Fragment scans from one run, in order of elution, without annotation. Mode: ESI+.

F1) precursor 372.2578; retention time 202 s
269.0161 11
289.9965 10
306.1122 3
307.0624 4
312.1555 8
327.1674 100
328.1938 3
354.0394 2
355.2321 4
356.0575 3

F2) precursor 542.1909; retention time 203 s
274.0985 17
341.2623 15
378.1582 15
393.0818 4
394.0686 23
424.3648 7
444.2549 5
460.0431 100
476.1283 5
482.1659 33

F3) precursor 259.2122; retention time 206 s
94.9434 100
104.0917 66
105.1080 74
171.1196 28
176.9311 38
185.0725 29
215.0175 32
227.0591 51
241.1514 56
242.1923 44

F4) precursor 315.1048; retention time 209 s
185.1999 4
220.1804 6
241.2241 6
243.2565 5
255.0585 100
270.8237 6
279.1573 4
283.2403 6
297.2132 15
298.2081 20

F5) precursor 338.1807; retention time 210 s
233.0653 25
254.1353 5
257.0620 5
267.1203 16
275.0206 100
293.0605 71
293.9411 8
303.2795 13
320.0699 16
321.2780 52

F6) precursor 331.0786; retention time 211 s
176.9629 17
247.0949 19
253.0146 100
254.9903 69
264.1064 15
286.0440 14
299.1126 20
305.0379 18
313.1471 87
314.0010 15

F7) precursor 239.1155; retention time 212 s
89.0993 16
133.0365 100
177.1519 27
183.1243 5
193.1915 6
195.1656 5
203.2317 17
211.2085 6
221.2411 54
222.2350 4

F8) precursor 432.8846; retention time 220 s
98.9813 2
208.8756 7
210.8937 11
257.9489 1
318.8673 11
320.9116 100
321.8691 2
322.9127 73
415.1631 2

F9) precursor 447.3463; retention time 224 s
141.1007 65
149.0620 9
289.0869 100
300.9208 6
307.1786 46
324.2615 4
343.0412 5
429.0637 6
430.1381 15
431.0735 67

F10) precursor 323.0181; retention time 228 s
145.0410 9
209.1917 23
210.9555 38
212.9423 26
262.9321 17
263.8044 8
278.3139 14
279.2440 8
287.2720 9
305.2565 100

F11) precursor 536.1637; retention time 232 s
149.0446 52
167.0552 15
221.0838 10
223.0633 8
281.0506 69
299.0611 100
341.0178 10
344.9757 22
359.0276 18
415.0356 46

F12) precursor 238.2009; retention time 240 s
125.0151 40
128.1067 12
152.0255 7
163.0313 3
179.0619 46
189.0471 4
196.0396 2
207.0567 96
220.0882 100
220.1343 4

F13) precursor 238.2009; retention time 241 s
121.0645 5
182.1299 3
193.1273 100
196.0252 6
203.0970 4
206.1644 4
207.0977 34
210.1464 7
220.0491 85
221.1848 38

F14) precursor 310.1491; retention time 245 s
223.1375 10
226.2454 7
233.1605 11
247.0522 37
265.1873 18
274.2941 12
275.1833 27
278.1847 6
292.3266 100
293.2223 97

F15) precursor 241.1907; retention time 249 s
196.1241 1
206.1375 2
207.1188 10
223.0662 14
224.0917 100

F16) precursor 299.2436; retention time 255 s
189.0028 30
199.0728 39
199.1237 26
214.0053 80
235.1456 37
239.1097 100
253.9217 27
267.1734 54
281.1855 40
282.2057 43

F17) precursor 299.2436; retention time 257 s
198.9953 15
210.7535 7
235.1404 15
236.1260 8
239.0840 11
241.2407 100
255.1891 7
264.2155 16
267.2408 12
281.2707 30

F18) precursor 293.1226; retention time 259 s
137.0399 20
193.0991 89
202.1303 16
233.1571 14
235.1693 9
247.1734 13
249.2185 15
258.2162 22
275.2630 100
276.2097 35

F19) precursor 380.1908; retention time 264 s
179.1295 20
275.1338 35
317.1801 15
322.2367 5
334.6865 8
335.3050 18
348.2161 6
362.1490 100
363.2081 29
380.1902 29

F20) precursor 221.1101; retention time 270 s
121.0526 13
123.0487 7
165.0487 20
174.9061 15
176.1172 8
177.1099 10
184.9367 9
202.1633 15
203.1271 100
204.1361 19

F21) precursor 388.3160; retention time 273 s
221.0914 100
312.3279 15
317.0491 9
325.1799 12
330.2553 79
343.3067 37
350.2811 14
352.2010 16
370.2455 27
371.2586 40

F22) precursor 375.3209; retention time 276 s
172.0985 100
212.1255 17
276.3009 4
294.2084 48
307.2254 7
312.2478 47
330.0823 9
357.2377 18
358.0797 4
375.3250 26

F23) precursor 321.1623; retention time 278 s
208.9831 20
211.0228 17
223.1093 17
249.2785 16
261.2061 22
277.1627 16
279.1617 19
293.0378 19
303.2272 91
304.1122 100

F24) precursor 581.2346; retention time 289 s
221.1104 100
257.7391 5
337.0248 6
380.3972 5
393.0852 9
415.8181 5
417.2009 5
469.1226 6
525.1786 27
581.2410 27

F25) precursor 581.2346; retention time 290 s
221.0580 100
441.1287 26
518.9371 3
525.3227 24
536.0000 4
537.1266 4
548.3065 3
561.3716 3
563.0638 17
564.2611 11

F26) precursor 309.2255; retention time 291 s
101.0961 6
117.0074 74
175.0823 100
193.0997 27
226.0064 5
233.1232 31
251.1968 18
279.2024 16
291.1241 77
292.2312 29

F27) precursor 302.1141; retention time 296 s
215.1897 25
221.1317 20
229.0169 21
230.0454 42
240.2702 24
241.1931 19
257.1255 73
284.2242 100
285.1453 68
287.1071 19

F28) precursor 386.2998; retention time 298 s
109.0647 16
109.9530 16
128.9539 19
156.1796 16
164.9265 14
221.1091 47
321.0668 15
350.2286 100
354.1245 14
368.3355 34

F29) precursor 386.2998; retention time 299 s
312.1233 11
323.1631 29
327.1489 11
328.1640 15
341.2064 79
348.1327 12
350.2888 40
354.2039 11
368.2224 100
369.3390 19

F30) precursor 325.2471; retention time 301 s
255.1692 8
262.2521 4
272.3031 24
273.1904 19
280.2648 4
289.2577 3
290.1911 100
291.1960 19
307.2226 81
308.2646 80

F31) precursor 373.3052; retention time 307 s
111.0433 14
128.9534 15
144.9284 7
151.0760 15
183.9680 8
187.0964 36
204.0571 24
233.0837 100
290.0927 21
351.9225 9

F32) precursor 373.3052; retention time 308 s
187.0536 5
210.1671 5
224.0981 5
292.2375 21
310.3182 32
328.1793 100
329.0664 9
355.2546 23
356.2444 14
357.0935 26

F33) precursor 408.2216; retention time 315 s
157.0307 6
251.0836 7
278.2957 6
345.1643 35
350.3083 8
362.3557 13
363.2066 84
376.2219 15
390.1276 100
391.1759 36

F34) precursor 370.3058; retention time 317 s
128.9534 100
167.8837 12
169.1708 13
208.8379 13
209.1538 33
228.2330 13
266.7993 15
328.0802 70
329.2209 13
352.1815 15

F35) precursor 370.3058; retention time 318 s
285.0562 12
307.1837 77
312.1217 23
324.2220 18
325.2393 82
328.1960 23
335.3123 19
338.2339 23
352.2404 78
353.3074 100

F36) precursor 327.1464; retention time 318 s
90.0648 4
98.9841 100
128.9533 4
153.0695 6
164.9207 8
174.9916 15
207.0555 9
220.0910 4
233.0361 12
238.0989 84

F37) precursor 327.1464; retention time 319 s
175.0188 3
238.0171 100
242.1497 1
245.1619 2
250.9264 33
264.3241 1
281.9663 91
291.3376 6
309.2706 14
310.2843 6

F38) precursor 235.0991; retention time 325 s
96.0726 36
135.0483 11
140.0417 24
151.9817 62
189.1487 35
199.2175 21
206.0316 72
207.1791 11
217.2156 100
218.2003 49

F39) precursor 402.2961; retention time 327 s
233.1761 4
239.1825 3
303.3744 6
304.1558 9
321.3016 10
339.2330 100
344.3303 3
357.1990 97
384.3217 14
385.2837 6

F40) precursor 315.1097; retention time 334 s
167.1420 7
173.2123 7
187.2184 16
225.1099 18
243.1292 82
252.2655 7
255.2497 9
269.2299 10
270.2689 15
297.2124 100

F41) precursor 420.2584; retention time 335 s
230.1752 11
249.1363 12
275.0817 9
276.1618 11
290.1493 14
357.1847 24
374.7297 14
375.3317 100
402.2604 52
403.1098 25

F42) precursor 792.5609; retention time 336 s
503.4538 4
509.2728 3
606.6227 5
607.5049 28
636.2825 3
651.6187 100
652.6380 5
674.0321 3
749.5594 12
774.4714 4

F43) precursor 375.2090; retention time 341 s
185.1561 4
210.1740 3
221.0765 5
292.2723 5
293.1972 4
310.3073 3
330.1986 10
357.1964 12
358.2971 13
375.2133 100

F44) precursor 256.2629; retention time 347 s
152.0660 9
185.1331 11
197.1576 8
214.1441 10
220.2128 11
221.2148 10
224.0930 41
226.2043 14
238.2095 100
239.1617 73

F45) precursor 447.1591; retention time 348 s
99.0737 18
141.1557 32
289.2112 100
307.2175 58
384.2172 15
387.2515 18
428.5061 15
429.3224 92
430.2787 24
431.0940 55

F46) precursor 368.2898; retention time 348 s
98.1012 25
128.9536 43
166.0768 36
194.1143 100
224.1236 48
254.1326 27
261.0672 45
327.0795 44
350.2310 40
364.8552 25

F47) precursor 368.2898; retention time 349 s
194.0129 31
224.0851 26
238.1723 10
308.2404 10
310.3270 18
323.2421 27
327.1243 11
333.3052 11
350.2430 57
351.2586 100

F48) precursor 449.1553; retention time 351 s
149.9261 29
179.0552 41
288.8854 27
319.1472 67
332.8713 25
337.0233 62
393.0877 100
411.2401 26
427.0538 29
449.1508 34

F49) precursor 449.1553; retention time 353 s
265.1659 7
319.1558 12
351.1490 6
393.1542 100
404.1722 13
413.1989 7
431.2191 51
432.2779 29
434.8881 7
440.0636 12

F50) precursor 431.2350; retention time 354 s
208.9752 8
210.9247 6
221.0895 25
318.9275 59
320.2954 2
320.9086 100
321.9377 2
341.2502 2
343.1082 4
413.2523 7

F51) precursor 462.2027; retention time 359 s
224.0119 12
332.2998 7
376.8763 8
399.3628 9
404.2063 27
415.2623 9
417.3203 30
418.4379 15
444.4026 35
445.1422 100

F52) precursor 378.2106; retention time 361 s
154.1505 3
171.1297 7
173.1768 5
207.9648 10
249.0783 13
251.0890 14
294.2084 4
295.1026 97
360.3309 12
361.1761 100

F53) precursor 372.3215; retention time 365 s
101.0597 3
111.0438 3
129.0537 3
141.1267 3
154.1586 3
169.1220 5
221.1104 100
277.2163 7
295.2268 9
354.2992 17

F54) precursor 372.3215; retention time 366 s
129.0090 13
259.1264 19
260.2015 34
295.2478 18
296.3409 17
309.2625 24
327.1608 76
354.3574 47
355.2511 23
356.0825 100

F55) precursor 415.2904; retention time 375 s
215.0697 44
249.1111 23
255.1899 72
256.2106 16
292.1533 18
355.2885 27
357.2402 23
370.1913 21
397.2086 100
398.2745 64

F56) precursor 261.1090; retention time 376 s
149.0983 15
159.1051 5
173.1202 10
175.2076 6
175.9925 23
177.0208 74
215.2170 5
242.1832 4
243.2536 100
244.2965 6

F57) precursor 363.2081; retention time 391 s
149.0518 20
247.1287 100
265.0871 11
303.0618 3
305.1356 8
316.2323 25
332.2760 4
335.1146 15
345.2457 14
346.2638 7

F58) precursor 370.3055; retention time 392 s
128.9532 28
195.0358 31
203.0801 7
220.0831 8
299.8678 6
327.0825 9
328.0799 33
334.2346 100
353.2437 10

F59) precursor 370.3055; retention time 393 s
227.1184 7
294.2639 16
295.0064 11
311.2552 12
312.1825 20
325.2200 14
328.1512 21
334.2551 100
352.3745 24
353.2851 36

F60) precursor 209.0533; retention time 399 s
127.0396 35
141.1593 1
143.0933 6
164.9768 3
166.9193 17
180.1200 2
180.9999 100
181.8015 5
191.1008 18

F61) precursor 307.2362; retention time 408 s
170.1396 7
208.0600 6
235.0638 25
249.1106 14
263.0919 38
272.2347 10
277.1446 16
289.1688 100
290.1678 45
291.1931 7

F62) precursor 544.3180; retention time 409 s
221.1331 3
291.1839 2
374.0905 3
454.4814 3
481.4355 2
486.2827 2
499.3755 3
527.3865 100
528.3155 2
536.1796 2

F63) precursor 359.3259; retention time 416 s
185.0746 100
210.0637 53
211.0835 19
293.3149 35
294.2000 80
296.1472 60
312.2945 16
314.2691 11
341.1929 77
342.1926 74

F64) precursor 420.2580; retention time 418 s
215.0570 80
275.1633 4
276.1223 6
294.1969 3
343.0836 12
357.2317 11
375.1298 100
402.0820 11
403.1916 9
411.8461 7

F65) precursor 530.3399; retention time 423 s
221.0195 100
222.0981 9
292.2406 5
347.4254 5
405.2034 7
463.3380 10
467.3311 3
485.4016 12
512.3755 10
513.2952 13

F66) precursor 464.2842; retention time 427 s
113.0406 17
157.0001 16
171.1290 21
334.1783 59
401.3105 28
406.4743 16
419.1624 91
446.3802 55
447.2170 100
455.7014 78

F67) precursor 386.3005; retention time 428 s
258.1306 7
275.3446 23
276.2329 100
294.2934 46
323.2619 68
339.2982 14
341.1410 62
350.1655 22
368.3484 34
369.2324 8

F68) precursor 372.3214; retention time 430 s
146.9731 12
259.1885 30
260.2399 52
309.1677 65
327.2194 100
334.2234 29
336.2920 13
354.2652 32
355.2960 21
356.0587 84

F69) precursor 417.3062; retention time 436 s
249.0983 20
312.0681 19
316.0884 13
344.0598 12
354.2216 16
359.2654 17
371.2621 13
372.3839 76
399.1996 100
400.2260 30

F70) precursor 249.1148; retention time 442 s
175.1142 20
176.1281 14
191.0455 27
203.1957 24
206.2111 28
207.1595 25
208.1656 15
220.1608 61
231.1651 100
232.1661 15

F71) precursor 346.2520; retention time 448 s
113.0204 64
118.1444 7
200.0552 47
264.2199 12
292.2461 13
301.0773 100
328.1412 12
329.0987 13

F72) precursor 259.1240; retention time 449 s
157.0517 11
173.1936 6
175.1350 42
185.0850 9
202.9927 35
217.1946 10
223.2849 6
231.1693 23
241.1721 100
242.0882 29

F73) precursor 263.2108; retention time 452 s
109.1370 12
170.1162 15
180.0598 29
203.0852 12
206.0696 56
207.0915 12
227.1415 29
235.2537 14
245.1862 100
246.0695 91

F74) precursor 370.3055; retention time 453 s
106.8821 5
107.1156 4
251.2718 4
260.2411 5
309.3470 4
328.0830 12
334.2347 100

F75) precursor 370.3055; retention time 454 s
307.1592 25
310.1201 5
312.1624 33
325.2704 33
328.2216 7
334.2561 100
336.3856 6
351.7040 7
352.3521 17
353.2129 9

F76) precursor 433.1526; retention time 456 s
215.0448 8
223.0062 9
245.0002 12
279.1073 26
318.9148 7
320.8985 100
322.8481 52
335.1637 10
377.0949 76
415.3157 8

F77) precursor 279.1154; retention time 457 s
156.2036 4
179.1398 5
184.2145 4
224.0738 3
244.2458 5
245.2251 36
252.1893 4
261.2926 6
262.2797 13
263.1770 100

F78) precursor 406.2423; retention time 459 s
187.1495 5
265.2582 3
276.0910 18
323.0315 3
343.2162 100
343.9709 3
361.2586 78
387.6595 3
388.3039 13
389.2803 13

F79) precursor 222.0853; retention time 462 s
165.0277 2
193.0586 1
222.0852 100

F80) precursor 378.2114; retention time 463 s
128.9531 7
208.0689 8
222.0850 19
223.1796 13
224.1021 6
241.1236 5
249.1145 6
251.1115 11
295.1378 12
378.2094 100

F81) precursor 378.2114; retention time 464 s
97.0572 41
224.1136 43
251.0150 42
292.8516 42
295.2485 50
315.1759 39
332.2211 42
333.2094 69
360.3099 90
361.2336 100

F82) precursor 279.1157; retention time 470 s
116.0137 7
123.1534 10
137.0923 7
148.0964 12
149.0728 8
205.0986 38
243.1929 33
244.1886 15
261.1800 100
262.1544 93

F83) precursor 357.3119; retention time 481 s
133.0521 4
172.0508 26
196.1803 6
212.1896 13
227.0887 5
245.1936 10
276.2508 5
294.2135 29
312.2517 100
339.2252 16

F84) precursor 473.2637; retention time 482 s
119.0846 17
128.9522 10
221.1095 15
222.1145 13
233.0842 15
360.1498 12
361.1535 52
362.1481 13
397.9114 10
473.2693 100

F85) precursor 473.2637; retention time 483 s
361.1370 24
409.3843 50
410.2915 45
427.3602 34
428.3965 27
438.5363 17
453.4049 17
454.3990 24
455.3242 100
456.1552 70

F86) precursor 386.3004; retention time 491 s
260.2494 5
276.2666 16
303.3098 4
323.2301 100
328.1666 5
330.3451 4
341.2576 60
354.1577 6
358.1996 4
368.3746 64

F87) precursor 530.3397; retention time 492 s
221.0624 100
222.2104 15
294.2944 10
395.2646 11
413.2760 9
467.3766 22
485.3673 26
512.4455 27
513.4427 48
521.4554 9

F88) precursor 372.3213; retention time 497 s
147.0550 9
242.1976 11
259.1954 17
260.2097 30
309.3382 15
327.2560 62
334.2718 42
354.2419 19
355.2512 25
356.1235 100

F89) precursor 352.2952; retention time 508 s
101.8801 26
113.9400 28
128.9529 100
155.9292 25
159.0656 56
194.1157 37
270.2419 51
282.1594 55
334.1749 93
350.0399 24

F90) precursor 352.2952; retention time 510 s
208.2035 16
275.1586 35
282.2443 16
289.2810 26
292.2342 20
294.3401 76
307.2393 34
316.1961 43
334.2350 100
335.2083 69

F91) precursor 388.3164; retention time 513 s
163.0755 8
175.0138 4
243.2099 3
261.2210 9
278.2481 9
279.2301 8
331.1297 29
332.1333 100
336.6821 3
352.2458 10

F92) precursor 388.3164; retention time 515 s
163.1365 6
278.2378 61
294.2946 4
296.3419 36
325.3515 10
331.1507 19
332.1642 62
343.2711 100
370.2584 5
371.2677 8

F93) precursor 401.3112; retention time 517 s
236.0443 14
257.2167 12
268.0664 9
300.1168 12
341.1692 12
343.2253 9
355.3188 13
356.2117 14
365.2704 38
383.3185 100

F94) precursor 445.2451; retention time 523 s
221.0884 16
309.0732 11
360.2208 22
369.3705 11
399.4835 14
413.1797 45
427.2813 54
428.2117 26
429.1556 100
436.8860 13

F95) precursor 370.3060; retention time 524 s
116.9678 3
128.9531 17
194.1134 5
195.0358 25
208.1312 8
220.1301 13
237.8510 3
316.2228 7
328.0808 14
334.2346 100

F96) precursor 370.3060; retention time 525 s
194.1460 4
284.8806 10
294.2874 12
307.2890 27
312.1548 12
325.2584 77
328.1762 9
334.2473 100
352.1832 27
353.2168 17

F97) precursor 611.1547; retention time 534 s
281.0433 6
355.0633 48
356.0822 57
372.1459 4
426.4955 5
555.1224 100
555.7750 6
567.2776 3
578.2196 4
593.6591 10

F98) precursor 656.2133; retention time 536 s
471.4631 100
555.3348 49
568.3306 66
571.0964 48
598.3417 35
611.3821 98
612.5192 32
628.3645 27
638.5095 72
639.4727 48

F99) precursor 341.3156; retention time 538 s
85.0764 33
179.0659 29
258.1944 45
278.1100 17
285.1389 51
293.3522 19
305.2103 25
323.2623 100
324.1799 17
339.2547 20

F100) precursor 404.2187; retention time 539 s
111.0682 6
128.9534 11
170.0956 8
206.0725 25
221.1108 16
222.1103 7
321.1723 100
370.1944 12
386.1451 30
387.2184 58

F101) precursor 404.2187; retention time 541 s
277.2573 12
287.1086 9
301.0682 8
302.1297 8
321.2391 19
359.1626 32
360.6879 16
385.3492 8
386.1862 52
387.2978 100

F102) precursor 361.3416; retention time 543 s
148.9664 27
176.1658 21
177.1403 22
201.1486 27
263.2401 28
278.1304 73
279.1937 46
329.2303 100
343.2694 51
344.1786 49

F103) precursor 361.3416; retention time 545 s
221.0985 4
222.0817 4
231.1004 4
249.1858 5
278.1373 10
316.2076 100
316.8245 5
329.2381 22
343.2515 41
344.1603 18

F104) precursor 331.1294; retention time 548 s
174.9109 70
181.0165 10
226.9786 8
230.9860 52
253.0228 7
255.0517 3
275.0141 100
285.9020 3
301.1017 4
313.2410 6

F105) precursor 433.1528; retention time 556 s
216.0854 12
244.9289 18
279.1118 16
280.0905 30
320.9867 33
321.9915 35
336.1429 9
377.0749 51
378.0869 100
389.2071 42

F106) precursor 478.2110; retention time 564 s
123.0818 37
128.9544 53
246.0567 28
254.9410 28
262.1598 34
337.2726 52
433.1506 100

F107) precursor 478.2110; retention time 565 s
201.2061 5
337.2990 6
415.2675 12
422.0217 7
430.4499 4
433.1161 100
434.1059 4
459.5009 5
460.4284 39
461.2253 43

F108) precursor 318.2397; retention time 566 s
300.2292 11
318.2398 100

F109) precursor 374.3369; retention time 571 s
119.0851 14
128.9537 5
190.2225 3
214.1580 9
228.1764 5
254.2462 4
255.2307 12
291.1386 4
352.3026 4
374.3411 100

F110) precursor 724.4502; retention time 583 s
338.2626 100
361.2813 22
539.4104 63
626.6324 77
627.4407 23
637.1915 40
666.4905 29
679.4635 29
706.3951 77
707.4319 27

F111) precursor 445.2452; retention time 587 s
341.1053 14
360.2177 24
382.2819 6
399.3342 6
400.1494 9
409.2863 6
413.1709 8
427.2961 20
428.3029 10
429.1532 100

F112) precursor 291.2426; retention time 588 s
206.0135 37
208.0908 31
217.0910 16
221.1770 10
235.1904 29
255.1884 18
256.1372 17
263.2937 22
273.1623 72
274.2387 100

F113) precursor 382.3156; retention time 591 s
103.0378 100
175.0643 65
291.2139 3
300.2136 3
337.1812 25
338.0825 4
340.2490 3
347.2219 4
364.2749 16
365.2092 14

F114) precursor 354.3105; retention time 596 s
103.0108 100
163.1103 1
175.0476 86
266.9794 4
285.0400 1
294.1847 2
309.3197 4
336.1709 10
337.1982 46

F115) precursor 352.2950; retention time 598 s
101.0586 52
128.9530 91
134.8233 53
135.1166 58
136.8230 50
153.0796 56
159.0646 100
270.2430 73
278.7794 46
315.8785 45

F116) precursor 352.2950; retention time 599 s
265.2400 13
282.2156 26
289.1324 30
292.2305 36
294.2057 49
307.1678 60
310.2036 12
316.2778 23
334.2879 82
335.3349 100

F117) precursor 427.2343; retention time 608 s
111.0168 3
129.0095 16
141.1551 2
185.1601 2
269.1645 100
287.1836 24
381.7483 2
409.1482 8
410.4532 4
418.9352 2

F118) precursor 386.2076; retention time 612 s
185.1174 16
199.0960 3
293.2089 5
323.1634 3
328.3762 2
340.3118 2
341.1956 100
368.2895 14
369.1474 41
370.2432 2

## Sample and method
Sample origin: Mus musculus
Mass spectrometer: LTQ Orbitrap Velos
Study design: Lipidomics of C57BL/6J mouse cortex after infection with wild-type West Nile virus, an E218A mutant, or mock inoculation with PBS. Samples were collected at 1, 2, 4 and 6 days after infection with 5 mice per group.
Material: brain cortex
Strain: C57BL/6J
Extract: MPLEx chloroform/methanol, lipid phase
Time: 1 days
Method: LC-MS/MS lipidomics, positive mode, C18 150 mm
Treatment: mock (PBS)
Data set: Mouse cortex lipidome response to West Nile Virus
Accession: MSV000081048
